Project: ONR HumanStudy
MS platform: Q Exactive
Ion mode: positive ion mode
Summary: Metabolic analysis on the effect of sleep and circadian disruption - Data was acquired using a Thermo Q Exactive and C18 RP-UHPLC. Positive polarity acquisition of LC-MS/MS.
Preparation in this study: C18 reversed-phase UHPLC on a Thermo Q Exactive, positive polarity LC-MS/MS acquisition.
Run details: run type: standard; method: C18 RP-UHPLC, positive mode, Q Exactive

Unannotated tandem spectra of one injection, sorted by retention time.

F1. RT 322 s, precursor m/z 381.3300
381.3292 100
145.0428 21
129.0478 16
363.3184 5
131.0288 3
365.3033 3
364.3266 2
347.2911 1
147.0236 1
113.0173 1

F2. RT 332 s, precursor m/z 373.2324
327.2263 100
90.9766 78
328.2296 24
373.2335 23
329.2490 3
327.1730 3

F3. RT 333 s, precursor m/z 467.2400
339.1834 100
189.0057 58
341.1778 38
203.0214 34
340.1855 30
174.9904 25
185.0110 23
199.0267 22
337.1682 21
213.0456 16

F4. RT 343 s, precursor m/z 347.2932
347.2920 100
302.2487 21
90.9772 9
165.1008 6
158.9644 5
71.0864 5
71.0995 4
148.0806 4

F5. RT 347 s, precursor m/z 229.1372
211.1261 100
165.9649 41
163.9649 31
212.1294 25
118.9495 23
184.8890 21
121.9730 18
164.9691 15
116.9529 13
119.9766 13

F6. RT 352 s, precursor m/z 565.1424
90.9765 100
329.2422 71
158.9640 38
226.9516 29
330.2453 18
429.1758 10
282.2815 6
430.1779 6
311.2961 4
310.3133 4

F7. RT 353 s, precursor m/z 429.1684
90.9765 100
158.9640 61
226.9514 51
388.3257 4

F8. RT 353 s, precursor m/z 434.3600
393.2975 100
90.9766 64
158.9642 33
394.2998 28
388.3622 22
226.9538 15
184.8903 8
394.2626 5
253.1395 5
50.9619 3

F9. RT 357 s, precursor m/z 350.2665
350.2665 100
304.2599 86
305.2693 16
90.9773 15
311.1270 8
311.2005 7
151.0979 5
69.0707 4
57.0707 4
89.0602 4

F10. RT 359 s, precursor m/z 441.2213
90.9766 100
327.2260 62
373.2326 48
59.0612 20
158.9663 15
328.2345 14
374.2413 12
238.9111 4
271.1561 4
172.0282 4

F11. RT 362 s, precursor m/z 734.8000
226.9511 100
158.9640 98
90.9765 96
362.9320 10
294.9395 10
499.3349 6
304.0193 6
338.3742 6
61.0393 5
139.8781 5

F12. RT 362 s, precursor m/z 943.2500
91.0573 100
237.0787 46
357.0685 37
73.0470 33
239.0799 28
301.0632 27
358.0671 24
361.0251 24
287.0114 24
300.0660 22

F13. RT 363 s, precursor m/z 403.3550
90.9765 100
158.9639 82
403.3542 33
226.9520 21
64.9781 5
132.9885 4
294.9407 3

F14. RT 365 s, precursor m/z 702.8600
226.9513 100
90.9765 72
158.9638 65
294.9425 15
362.9291 6
379.2083 4
402.8163 4
480.9547 4
399.7133 4
227.9589 3

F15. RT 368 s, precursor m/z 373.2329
90.9766 100
327.2263 75
328.2292 20
373.2365 16
158.9659 9
238.9094 4
311.0439 2
319.2358 2

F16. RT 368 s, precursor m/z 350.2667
350.2660 100
304.2605 91
90.9775 24
305.2686 20
311.1288 8
83.0863 6
158.9649 5

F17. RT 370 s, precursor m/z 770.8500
226.9510 100
90.9765 64
158.9660 57
294.9408 9
362.9312 8
158.1645 6
533.6357 5
444.1179 5
266.8239 5

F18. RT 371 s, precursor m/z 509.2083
90.9765 100
327.2265 73
373.2324 72
469.3375 24
374.2423 21
328.2366 18
158.9651 13
89.0603 5
423.1443 5
156.9020 4

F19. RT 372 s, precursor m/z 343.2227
343.2220 100
107.9671 31
90.9763 30
299.1998 22
282.9313 5
133.0873 5
145.8733 5
90.9724 5
211.2590 4
149.8380 4

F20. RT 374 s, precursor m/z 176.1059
135.0791 100
176.1078 66
134.0729 52
82.0526 48
107.9667 39
95.0612 28
88.0223 24
90.9772 10
94.0531 9
119.0500 8

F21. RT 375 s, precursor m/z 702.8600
226.9512 100
90.9766 99
158.9639 83
294.9427 8
226.9311 7
362.9332 5
435.0903 4
299.0620 4
91.0577 4
588.8680 4

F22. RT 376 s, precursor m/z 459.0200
255.0618 100
90.9775 31
323.0497 27
158.9654 9
256.0641 9
189.0522 8
103.8751 8
89.0602 7
421.8000 7
75.0674 7

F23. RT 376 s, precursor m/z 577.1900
90.9766 100
373.2320 90
327.2259 88
374.2426 29
328.2346 11
441.2272 10
306.8965 7
158.9645 6
179.7888 6
121.9501 6

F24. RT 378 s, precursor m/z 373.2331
90.9765 100
327.2266 74
328.2293 21
373.2381 18
158.9659 7

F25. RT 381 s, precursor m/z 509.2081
90.9766 100
327.2268 86
373.2325 59
328.2342 24
158.9651 13
374.2431 9
89.0604 8
165.9132 5
162.0630 4
140.1644 4

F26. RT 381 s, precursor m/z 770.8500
226.9516 100
90.9766 70
158.9640 52
294.9421 10
502.6746 5
206.2102 5
192.8302 5
177.0740 5

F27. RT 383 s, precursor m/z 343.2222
343.2220 100
107.9681 22
299.2005 22
90.9775 21
322.1735 4
162.1269 4
130.8657 4
239.0670 4
73.0440 4
72.9702 3

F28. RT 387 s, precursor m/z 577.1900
90.9766 100
373.2322 90
327.2259 79
328.2363 25
374.2428 20
158.9658 7
226.9535 6
569.0496 6
415.2277 5
374.0724 5

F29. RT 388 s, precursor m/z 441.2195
90.9765 100
373.2325 91
327.2263 87
328.2296 26
374.2416 20
158.9658 17
59.0611 16
73.0290 5
271.1564 4
391.4351 4

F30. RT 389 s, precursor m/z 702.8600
226.9512 100
90.9765 90
158.9638 81
294.9424 14
362.9318 13
226.9310 5
91.0577 4
285.0125 4
371.1756 4
614.6975 3
